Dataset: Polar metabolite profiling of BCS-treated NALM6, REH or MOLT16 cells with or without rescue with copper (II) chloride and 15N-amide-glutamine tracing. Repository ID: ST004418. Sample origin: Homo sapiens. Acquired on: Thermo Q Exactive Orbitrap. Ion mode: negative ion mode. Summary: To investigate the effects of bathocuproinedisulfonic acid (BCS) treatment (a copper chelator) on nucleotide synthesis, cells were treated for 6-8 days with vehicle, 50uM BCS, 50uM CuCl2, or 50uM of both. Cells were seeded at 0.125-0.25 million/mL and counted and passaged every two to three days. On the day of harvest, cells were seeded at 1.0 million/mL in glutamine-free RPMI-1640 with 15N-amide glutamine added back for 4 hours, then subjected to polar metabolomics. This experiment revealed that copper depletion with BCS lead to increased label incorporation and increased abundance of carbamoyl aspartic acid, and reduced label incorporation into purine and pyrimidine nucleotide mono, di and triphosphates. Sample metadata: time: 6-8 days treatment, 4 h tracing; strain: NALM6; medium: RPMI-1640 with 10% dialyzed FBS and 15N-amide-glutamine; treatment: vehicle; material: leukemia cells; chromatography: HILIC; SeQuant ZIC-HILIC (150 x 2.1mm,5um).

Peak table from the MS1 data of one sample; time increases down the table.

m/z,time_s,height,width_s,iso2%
197.809,518,1.2e6,24,-
379.033,518,1.1e6,11,-
148.023,518,8.1e5,10,-
216.994,518,7.2e5,6,-
210.984,518,6.7e5,21,-
83.014,518,5.7e5,15,-
200.021,518,5.5e5,19,-
371.047,518,4.8e5,5,-
409.044,518,4.3e5,11,-
134.047,518,3.6e5,10,-
222.993,518,3.4e5,4,-
158.995,518,3.0e5,4,-
319.031,518,3.0e5,4,-
196.987,518,2.9e5,12,-
214.013,518,2.3e5,6,-
117.010,518,2.3e5,4,-
244.047,518,1.7e5,12,-
94.925,518,1.6e5,7,-
333.064,518,1.5e5,4,-
238.979,518,1.5e5,4,-
381.031,518,1.5e5,4,-
356.056,518,1.3e5,4,-
336.036,518,1.3e5,6,-
226.013,519,7.1e5,6,-
215.034,519,7.6e5,12,-
199.806,519,5.8e5,22,-
140.985,519,5.7e5,13,-
231.052,519,5.6e5,4,-
297.023,519,3.5e5,4,-
72.993,519,3.0e5,13,-
320.063,519,3.0e5,9,-
228.010,519,2.8e5,4,-
397.964,519,2.8e5,4,-
92.928,519,2.8e5,12,-
401.057,519,2.7e5,5,-
423.059,519,2.3e5,4,-
293.052,519,2.2e5,3,-
349.041,519,2.1e5,4,-
308.099,519,2.0e5,9,-
244.024,519,1.8e5,4,-
396.972,519,1.6e5,4,-
308.982,519,1.6e5,4,-
245.044,519,1.6e5,4,-
229.036,519,1.6e5,6,-
281.029,519,1.5e5,6,-
395.064,519,1.4e5,10,-
287.022,519,1.4e5,4,-
257.982,522,2.4e6,3,10
305.052,522,3.9e5,11,-
152.037,522,2.5e5,28,-
229.987,522,2.0e5,3,-
350.976,522,1.6e5,3,-
145.052,522,1.5e5,10,-
83.025,524,3.0e5,32,-
139.025,524,1.9e5,28,-
160.843,524,1.8e5,6,-
139.053,524,1.3e5,18,-
201.053,525,2.0e6,15,-
231.063,525,1.7e6,9,-
242.081,525,1.5e6,13,-
292.073,525,1.3e6,10,32
118.053,525,8.9e5,16,-
123.063,525,3.9e5,16,-
439.149,525,3.8e5,10,-
141.032,525,3.7e5,12,-
262.057,525,3.5e5,24,-
448.124,525,3.3e5,3,-
423.091,525,2.4e5,3,-
237.063,525,2.3e5,11,-
166.016,525,1.8e5,27,-
391.089,525,1.3e5,9,-
130.064,527,4.0e5,15,-
74.025,527,3.4e5,31,-
88.041,528,1.5e6,7,-
103.004,528,1.5e6,6,-
139.986,528,7.7e5,18,-
71.014,528,7.3e5,4,-
91.022,528,3.3e5,25,-
202.056,528,1.6e5,10,-
177.042,528,1.3e5,10,-
306.986,530,2.2e6,3,9
195.052,530,1.7e6,12,-
256.096,530,1.5e6,8,-
363.038,530,1.2e6,3,-
334.047,530,1.1e6,3,-
197.023,530,1.0e6,13,-
138.988,530,7.6e5,6,-
422.144,530,7.5e5,9,-
152.990,530,6.2e5,27,-
351.038,530,6.2e5,3,-
229.987,530,5.7e5,3,-
336.063,530,5.2e5,8,-
364.991,530,5.1e5,3,-
402.118,530,4.4e5,12,-
664.119,530,4.3e5,11,-
234.063,530,4.2e5,7,-
157.125,530,4.1e5,28,-
381.049,530,3.8e5,3,-
333.045,530,3.7e5,7,-
362.042,530,3.6e5,3,-
380.065,530,3.4e5,3,-
353.071,530,3.3e5,11,-
167.006,530,3.3e5,28,-
242.177,530,3.2e5,3,-
125.026,530,3.0e5,27,-
369.085,530,2.9e5,10,-
187.023,530,2.9e5,12,-
215.057,530,2.8e5,12,-
426.937,530,2.5e5,3,-
166.055,530,2.3e5,19,-
233.031,530,2.2e5,3,-
191.038,530,2.2e5,15,-
226.050,530,2.1e5,9,-
233.068,530,2.1e5,13,-
155.037,530,2.0e5,18,-
114.058,530,2.0e5,28,-
110.993,530,2.0e5,22,-
352.058,530,1.9e5,3,-
219.072,530,1.9e5,9,-
185.113,530,1.9e5,24,-
274.001,530,1.9e5,4,-
152.997,530,1.9e5,10,-
223.000,530,1.8e5,15,-
310.068,530,1.8e5,8,-
138.004,530,1.7e5,4,-
350.976,530,1.6e5,3,-
276.988,530,1.6e5,4,-
156.032,530,1.5e5,15,-
157.088,530,1.4e5,7,-
159.068,531,1.3e5,12,-
291.036,533,2.6e6,3,-
337.059,533,2.4e6,4,-
88.041,533,2.3e6,10,-
309.064,533,1.8e6,4,-
309.047,533,1.6e6,3,-
353.054,533,7.7e5,13,-
179.021,533,7.5e5,6,-
364.058,533,7.1e5,14,-
357.068,533,7.1e5,4,-
218.031,533,6.4e5,6,-
355.052,533,6.1e5,3,-
307.031,533,6.0e5,3,-
308.068,533,5.1e5,4,-
371.020,533,5.0e5,17,2
325.042,533,4.7e5,3,-
319.048,533,4.5e5,22,-
128.001,533,4.2e5,6,-
106.997,533,3.5e5,6,-
331.088,533,3.4e5,4,-
319.032,533,3.4e5,3,-
281.052,533,3.3e5,3,-
98.025,533,2.9e5,27,-
115.042,533,2.9e5,28,-
269.015,533,2.7e5,10,-
305.016,533,2.3e5,4,-
350.976,533,2.2e5,4,-
249.026,533,2.1e5,13,-
345.068,533,2.1e5,10,-
145.025,533,2.0e5,9,-
129.032,533,2.0e5,25,-
116.985,533,1.8e5,4,-
238.979,533,1.7e5,4,-
93.035,533,1.6e5,25,-
220.047,533,1.6e5,12,-
318.052,533,1.5e5,12,-
284.042,533,1.5e5,13,-
295.067,533,1.3e5,3,-
92.048,534,2.9e5,12,-
118.016,534,1.7e5,27,-
153.032,534,1.5e5,27,-
141.021,536,2.0e5,22,-
199.171,536,1.8e5,25,-
87.045,536,1.5e5,19,-
129.094,536,1.5e5,24,-
82.030,536,1.5e5,27,-
123.058,536,1.3e5,24,-
291.073,537,7.7e5,22,-
383.065,537,4.6e5,13,-
439.091,537,3.9e5,11,-
156.014,537,3.7e5,30,-
366.057,537,3.1e5,14,-
193.036,537,2.1e5,15,-
438.094,537,1.5e5,12,-
377.054,537,1.4e5,12,-
382.081,538,2.2e5,13,-
169.016,538,1.0e6,15,-
143.109,538,4.0e5,28,-
110.026,538,4.0e5,34,-
287.041,538,1.9e5,20,-
159.031,538,1.7e5,18,-
151.005,540,4.7e5,13,-
465.070,540,2.0e5,9,-
402.014,540,1.6e5,10,-
335.063,541,4.0e5,11,-
168.014,541,1.5e6,10,-
255.234,541,8.5e5,25,-
283.265,541,3.6e5,18,-
255.993,541,3.5e5,8,-
124.000,541,3.4e5,22,-
109.042,541,2.6e5,31,-
401.058,541,2.3e5,10,-
106.042,541,2.3e5,7,-
212.003,541,1.9e5,9,-
419.065,541,1.9e5,9,-
321.081,541,1.8e5,12,-
197.809,541,1.4e5,6,-
337.042,543,2.1e6,9,-
105.020,543,1.5e6,22,-
80.965,543,1.2e6,21,-
383.047,543,1.1e6,6,5
435.079,543,1.1e6,15,-
391.033,543,9.8e5,6,-
348.051,543,6.3e5,9,-
363.038,543,6.2e5,6,-
168.045,543,4.6e5,10,-
345.028,543,3.2e5,7,-
213.983,543,3.1e5,32,-
409.044,543,3.0e5,6,-
408.060,543,2.7e5,6,-
379.033,543,2.4e5,8,-
144.032,543,2.4e5,16,-
333.028,543,2.2e5,9,-
362.042,543,1.7e5,7,-
263.041,543,1.6e5,19,-
174.014,543,1.5e5,21,-
280.068,543,1.4e5,16,-
698.080,543,1.4e5,10,-
405.029,543,1.4e5,7,-
662.103,544,2.3e6,9,20
540.055,544,1.1e6,9,-
346.056,544,7.0e5,11,-
121.031,544,5.5e5,30,-
81.046,544,2.7e5,27,-
115.078,544,2.4e5,27,-
338.017,544,2.1e5,3,-
256.237,544,1.6e5,6,-
219.176,546,2.2e5,24,-
142.016,546,1.7e5,28,-
137.037,546,1.6e5,13,-
213.079,546,1.3e5,27,-
349.059,547,2.0e6,4,-
245.031,547,1.6e6,12,-
317.032,547,6.9e5,4,-
154.016,547,6.7e5,98,-
278.999,547,5.3e5,4,-
349.042,547,5.2e5,7,-
348.062,547,4.5e5,7,-
390.037,547,3.6e5,4,-
429.049,547,3.1e5,7,-
383.986,547,2.9e5,12,-
155.000,547,2.6e5,16,-
73.030,547,2.0e5,32,-
541.058,547,1.7e5,10,-
316.036,547,1.7e5,7,-
421.063,547,1.7e5,6,-
307.989,547,1.6e5,6,-
275.014,547,1.5e5,4,-
238.979,547,1.4e5,4,-
448.078,547,1.4e5,6,-
386.042,547,1.3e5,4,-
278.003,547,1.3e5,6,-
387.039,549,4.9e5,8,71
390.050,549,4.0e5,7,-
209.031,549,1.8e6,18,-
838.136,549,1.7e6,4,-
128.050,549,1.7e6,16,-
175.038,549,1.4e6,4,-
393.049,549,1.1e6,4,-
322.022,549,1.1e6,7,-
126.005,549,1.0e6,9,-
339.057,549,9.2e5,7,-
271.005,549,7.7e5,7,-
347.043,549,6.9e5,6,-
189.005,549,6.8e5,6,-
449.075,549,6.2e5,6,-
456.087,549,6.1e5,4,-
341.073,549,5.4e5,7,-
321.047,549,4.9e5,7,-
249.023,549,4.1e5,4,-
361.022,549,3.6e5,6,-
382.063,549,3.4e5,7,-
377.043,549,3.3e5,9,-
563.950,549,3.3e5,7,-
461.075,549,2.8e5,6,-
542.048,549,2.7e5,9,-
390.998,549,2.4e5,4,-
302.036,549,2.4e5,9,-
363.057,549,2.2e5,9,-
441.089,549,2.0e5,6,-
432.128,549,1.9e5,7,-
394.063,549,1.8e5,4,-
329.033,549,1.8e5,4,-
409.008,549,1.7e5,6,-
608.161,549,1.5e5,6,-
432.024,549,1.5e5,4,-
522.089,549,1.4e5,6,-
313.038,549,1.3e5,4,-
233.068,549,1.3e5,4,-
112.990,550,8.9e5,19,-
379.053,550,8.5e5,7,-
203.021,550,6.8e5,21,-
218.032,550,5.8e5,7,-
76.970,550,5.6e5,30,-
102.020,550,5.0e5,31,-
100.041,550,5.0e5,30,-
350.050,550,4.2e5,4,-
354.065,550,3.6e5,4,-
121.043,550,1.9e5,10,-
71.014,552,2.2e6,9,-
253.003,552,1.9e6,4,-
376.043,552,1.9e6,4,-
375.005,552,1.8e6,4,-
351.042,552,1.6e6,3,-
306.986,552,1.4e6,7,-
607.944,552,1.0e6,4,-
393.016,552,9.2e5,4,-
367.036,552,8.1e5,4,-
437.023,552,7.8e5,4,-
229.977,552,7.7e5,4,-
217.048,552,7.5e5,9,-
234.993,552,7.1e5,4,-
374.055,552,6.6e5,4,-
272.090,552,6.0e5,22,-
365.037,552,5.2e5,8,-
571.001,552,4.9e5,4,-
392.054,552,3.6e5,4,-
572.004,552,3.6e5,4,-
426.939,552,3.5e5,4,-
375.019,552,3.2e5,4,-
303.466,552,3.0e5,4,-
353.994,552,3.0e5,4,-
447.062,552,2.9e5,4,-
351.035,552,2.8e5,19,-
259.985,552,2.8e5,4,-
389.055,552,2.8e5,4,-
276.988,552,2.6e5,4,-
393.070,552,2.5e5,4,-
391.070,552,2.3e5,4,-
551.073,552,2.2e5,4,-
535.077,552,2.2e5,23,-
392.040,552,2.2e5,4,-
475.091,552,2.1e5,4,-
393.081,552,1.9e5,6,-
534.082,552,1.9e5,4,-
609.940,552,1.6e5,4,-
131.036,553,3.8e5,9,-
85.030,555,1.4e6,12,-
73.029,555,5.8e5,12,-
175.048,556,2.5e6,4,-
86.001,556,2.1e6,10,-
175.000,556,2.0e6,10,-
351.080,556,4.1e5,12,-
283.265,558,4.0e5,7,-
565.036,558,3.6e5,4,-
333.078,559,2.6e5,4,-
86.001,561,2.5e6,6,-
393.014,561,9.3e5,4,-
229.977,561,5.9e5,4,-
231.063,561,4.8e5,4,-
374.054,561,4.3e5,4,-
382.064,561,3.3e5,4,-
375.015,561,3.2e5,4,-
392.053,561,2.8e5,4,-
570.999,562,2.1e6,3,-
259.985,562,9.0e5,3,-
259.978,562,4.7e5,3,-
335.044,562,3.3e5,6,-
408.060,562,1.9e5,6,-
357.028,562,1.5e5,6,-
131.048,562,1.9e6,13,-
211.003,562,8.9e5,12,-
128.009,562,6.8e5,19,-
229.987,562,3.1e5,3,-
351.073,563,1.4e6,6,-
154.016,563,8.1e5,26,-
234.992,563,7.7e5,6,-
359.059,563,6.8e5,6,-
133.016,563,5.0e5,19,-
262.076,563,3.7e5,7,-
458.039,565,2.2e5,4,-
426.937,566,2.5e6,3,-
71.014,566,2.3e6,10,-
152.990,566,2.2e6,6,-
229.987,566,2.1e6,4,-
276.987,566,2.0e6,4,-
143.000,566,1.8e6,32,-
347.043,566,1.8e6,4,-
175.010,566,1.7e6,6,-
260.993,566,1.5e6,4,-
363.038,566,1.5e6,4,-
253.003,566,1.4e6,3,-
335.043,566,1.1e6,4,-
349.059,566,8.6e5,4,-
392.064,566,7.8e5,3,-
319.048,566,7.3e5,4,-
539.025,566,7.2e5,4,-
389.013,566,6.8e5,16,-
381.049,566,6.6e5,4,-
380.065,566,6.5e5,3,-
334.076,566,6.3e5,12,-
